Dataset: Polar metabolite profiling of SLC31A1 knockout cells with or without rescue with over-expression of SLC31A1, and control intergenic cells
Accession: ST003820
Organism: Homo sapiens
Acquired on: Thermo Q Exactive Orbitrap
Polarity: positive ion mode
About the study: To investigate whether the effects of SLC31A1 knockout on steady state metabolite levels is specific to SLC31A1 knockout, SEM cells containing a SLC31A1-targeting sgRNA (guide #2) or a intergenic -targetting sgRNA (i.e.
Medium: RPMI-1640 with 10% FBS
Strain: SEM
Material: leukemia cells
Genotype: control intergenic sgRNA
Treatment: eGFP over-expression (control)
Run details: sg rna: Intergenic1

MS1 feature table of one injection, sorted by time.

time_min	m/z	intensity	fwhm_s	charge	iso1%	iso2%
1.72	650.439	1.0e6	19	-	-	-
1.72	842.662	9.3e5	14	-	-	-
1.72	361.222	9.0e5	11	-	-	-
1.72	764.559	8.2e5	17	-	-	-
1.72	78.286	8.1e5	14	-	-	-
1.72	738.543	7.7e5	14	-	-	-
1.72	166.026	6.5e5	8	-	-	-
1.72	81.618	5.8e5	11	-	-	-
1.72	78.284	5.8e5	14	-	-	-
1.75	434.312	1.1e6	9	-	-	-
1.75	429.289	1.1e6	16	-	-	-
1.77	448.328	3.2e6	16	1	24	-
1.77	773.625	1.4e6	24	-	-	-
1.77	271.130	1.3e6	16	-	-	-
1.77	388.211	1.2e6	21	-	-	-
1.77	186.124	1.2e6	14	-	-	-
1.77	260.114	1.1e6	16	-	-	-
1.77	265.141	9.9e5	16	-	-	-
1.77	730.574	9.1e5	27	-	-	-
1.77	227.104	9.0e5	16	-	-	-
1.80	343.154	2.1e6	16	-	-	-
1.80	530.288	1.9e6	17	-	-	-
1.80	791.566	1.6e6	24	-	-	-
1.80	462.344	1.5e6	13	-	-	-
1.80	87.622	1.4e6	17	-	-	-
1.80	352.160	1.2e6	16	-	-	-
1.80	780.589	1.1e6	22	-	-	-
1.80	479.342	1.1e6	16	-	-	-
1.80	443.305	1.0e6	19	-	-	-
1.80	392.254	1.0e6	9	-	-	-
1.80	817.649	7.1e5	21	-	-	-
1.80	729.591	5.5e5	14	-	-	-
1.83	509.080	2.7e6	13	-	-	-
1.83	474.010	2.6e6	11	-	-	-
1.83	473.315	1.3e6	16	-	-	-
1.83	449.348	1.3e6	16	-	-	-
1.83	503.326	1.1e6	13	-	-	-
1.83	322.201	8.8e5	13	-	-	-
1.85	106.013	1.2e6	9	-	-	-
1.85	369.352	1.1e6	45	-	-	-
1.85	243.183	9.5e5	8	-	-	-
1.88	320.243	3.2e6	14	-	-	-
1.88	332.149	3.0e6	16	-	-	-
1.88	522.355	2.9e6	19	1	27	-
1.88	360.180	2.8e6	16	-	-	-
1.88	284.070	2.7e6	11	-	-	-
1.88	218.139	2.4e6	16	-	-	-
1.88	311.185	2.2e6	9	-	-	-
1.88	117.066	1.8e6	13	-	-	-
1.88	182.092	1.6e6	11	-	-	-
1.88	248.150	1.4e6	17	-	-	-
1.88	244.119	1.4e6	11	-	-	-
1.88	241.119	1.2e6	30	-	-	-
1.88	203.093	1.2e6	17	-	-	-
1.88	144.102	1.1e6	9	-	-	-
1.88	337.096	1.1e6	8	-	-	-
1.88	288.157	1.0e6	13	-	-	-
1.88	290.171	9.9e5	11	-	-	-
1.88	298.141	8.7e5	11	-	-	-
1.88	302.172	8.1e5	11	-	-	-
1.88	299.161	8.1e5	9	-	-	-
1.88	201.113	7.8e5	14	-	-	-
1.88	334.259	6.8e5	9	-	-	-
1.91	232.119	2.5e6	8	-	-	-
1.91	250.130	1.8e6	11	-	-	-
1.91	172.108	1.4e6	11	-	-	-
1.91	248.114	1.2e6	11	-	-	-
1.91	291.156	1.2e6	13	-	-	-
1.91	228.124	1.2e6	13	-	-	-
1.91	264.145	1.1e6	14	-	-	-
1.91	270.146	1.1e6	30	-	-	-
1.91	143.081	1.1e6	14	-	-	-
1.91	235.119	1.0e6	17	-	-	-
1.91	255.135	9.2e5	16	-	-	-
1.91	258.146	8.1e5	16	-	-	-
1.91	151.087	7.9e5	37	-	-	-
1.91	176.082	7.7e5	11	-	-	-
1.93	316.212	2.6e6	13	-	-	-
1.93	96.068	9.6e5	24	-	-	-
1.93	482.324	8.2e5	14	-	-	-
1.96	224.164	2.8e6	11	-	-	-
1.96	251.185	2.6e6	11	-	-	-
1.96	228.196	2.5e6	21	-	-	-
1.96	243.109	2.3e6	13	-	-	-
1.96	159.113	1.4e6	22	-	-	-
1.96	256.191	1.1e6	10	-	-	-
1.96	608.386	9.7e5	10	-	-	-
1.96	370.183	7.7e5	10	-	-	-
1.96	136.039	5.3e5	11	-	-	-
1.98	111.067	5.2e5	10	-	-	-
2.01	114.037	1.8e6	8	-	-	-
2.01	202.119	1.5e6	17	-	-	-
2.01	378.988	8.2e5	8	-	-	-
2.01	82.065	6.6e5	16	-	-	-
2.01	702.541	5.0e5	8	-	-	-
2.04	357.088	2.0e6	6	-	-	-
2.04	159.076	2.0e6	17	-	-	-
2.04	245.124	1.9e6	16	-	-	-
2.04	495.289	1.6e6	10	-	-	-
2.04	371.327	5.7e5	8	-	-	-
2.06	297.130	3.3e6	11	-	-	-
2.06	343.296	2.9e6	8	-	-	-
2.06	329.157	2.6e6	11	-	-	-
2.06	520.333	2.5e6	8	-	-	-
2.06	158.118	2.5e6	8	-	-	-
2.06	367.147	2.2e6	8	-	-	-
2.06	413.189	2.2e6	11	-	-	-
2.06	327.141	1.9e6	11	-	-	-
2.06	361.183	1.7e6	14	-	-	-
2.06	564.359	1.4e6	10	-	-	-
2.06	438.268	1.4e6	5	-	-	-
2.06	567.322	1.4e6	8	-	-	-
2.06	250.063	1.4e6	6	-	-	-
2.06	210.149	1.3e6	10	-	-	-
2.06	123.080	1.1e6	10	-	-	-
2.06	130.086	1.1e6	21	-	-	-
2.06	433.216	1.0e6	11	-	-	-
2.06	431.200	1.0e6	16	-	-	-
2.06	356.014	1.0e6	8	-	-	-
2.06	264.217	9.9e5	8	-	-	-
2.06	453.196	8.6e5	8	-	-	-
2.06	393.210	7.6e5	8	-	-	-
2.06	445.216	6.9e5	10	-	-	-
2.09	244.191	2.6e6	8	-	-	-
2.09	369.163	2.5e6	11	-	-	-
2.09	401.189	2.3e6	10	-	-	-
2.09	355.148	1.8e6	13	-	-	-
2.09	487.224	1.7e6	6	-	-	-
2.09	283.115	1.5e6	13	-	-	-
2.09	337.137	1.3e6	13	-	-	-
2.09	170.056	1.3e6	16	-	-	-
2.09	112.076	1.3e6	24	-	-	-
2.09	485.223	9.5e5	10	-	-	-
2.09	286.151	7.8e5	14	-	-	-
2.09	439.180	7.4e5	11	-	-	-
2.09	358.183	6.6e5	14	-	-	-
2.12	327.201	1.7e6	6	-	-	-
2.12	140.045	6.0e5	8	-	-	-
2.14	85.040	2.6e6	13	-	-	-
2.14	139.087	2.6e6	16	-	-	-
2.14	158.092	2.1e6	18	-	-	-
2.14	210.098	2.0e6	13	-	-	-
2.14	172.108	1.7e6	16	-	-	-
2.14	193.144	1.5e6	10	-	-	-
2.14	115.050	1.5e6	13	-	-	-
2.14	129.066	1.4e6	30	-	-	-
2.14	288.141	1.3e6	10	-	-	-
2.14	192.088	1.2e6	18	-	-	-
2.14	349.183	1.2e6	11	-	-	-
2.14	255.135	1.2e6	8	-	-	-
2.14	126.055	1.1e6	10	-	-	-
2.14	242.125	1.1e6	19	-	-	-
2.14	180.077	1.1e6	14	-	-	-
2.14	451.263	9.7e5	16	-	-	-
2.14	473.222	9.6e5	6	-	-	-
2.14	441.196	9.4e5	11	-	-	-
2.14	154.061	9.1e5	16	-	-	-
2.14	387.174	9.0e5	10	-	-	-
2.14	208.108	8.0e5	16	-	-	-
2.14	98.060	7.8e5	16	-	-	-
2.14	427.180	7.5e5	19	-	-	-
2.14	160.087	7.2e5	25	-	-	-
2.14	280.140	6.8e5	11	-	-	-
2.17	129.102	3.3e6	14	-	-	-
2.17	206.104	3.3e6	11	-	-	-
2.17	144.113	3.3e6	13	-	-	-
2.17	183.124	3.2e6	16	-	-	-
2.17	205.108	3.2e6	10	-	-	-
2.17	217.120	3.2e6	10	-	-	-
2.17	114.103	3.1e6	21	-	-	-
2.17	165.077	3.1e6	16	-	-	-
2.17	317.157	3.0e6	10	-	-	-
2.17	371.165	3.0e6	6	-	-	-
2.17	197.103	2.9e6	14	-	-	-
2.17	357.163	2.8e6	10	-	-	-
2.17	234.135	2.8e6	10	-	-	-
2.17	191.093	2.8e6	14	-	-	-
2.17	232.119	2.7e6	10	-	-	-
2.17	302.196	2.7e6	6	-	-	-
2.17	117.066	2.7e6	18	-	-	-
2.17	131.081	2.6e6	14	-	-	-
2.17	189.113	2.6e6	16	-	-	-
2.17	216.124	2.6e6	10	-	-	-
2.17	145.097	2.6e6	10	-	-	-
2.17	164.082	2.5e6	16	-	-	-
2.17	256.175	2.4e6	5	-	-	-
2.17	178.097	2.3e6	14	-	-	-
2.17	184.108	2.3e6	13	-	-	-
2.17	222.032	2.3e6	11	-	-	-
2.17	222.135	2.3e6	14	-	-	-
2.17	180.113	2.3e6	10	-	-	-
2.17	195.088	2.2e6	10	-	-	-
2.17	209.103	2.2e6	14	-	-	-
2.17	116.082	2.2e6	14	-	-	-
2.17	211.119	2.2e6	16	-	-	-
2.17	102.066	2.2e6	16	-	-	-
2.17	218.104	2.2e6	14	-	-	-
2.17	246.135	2.1e6	10	-	-	-
2.17	241.104	2.1e6	10	-	-	-
2.17	156.113	2.1e6	16	-	-	-
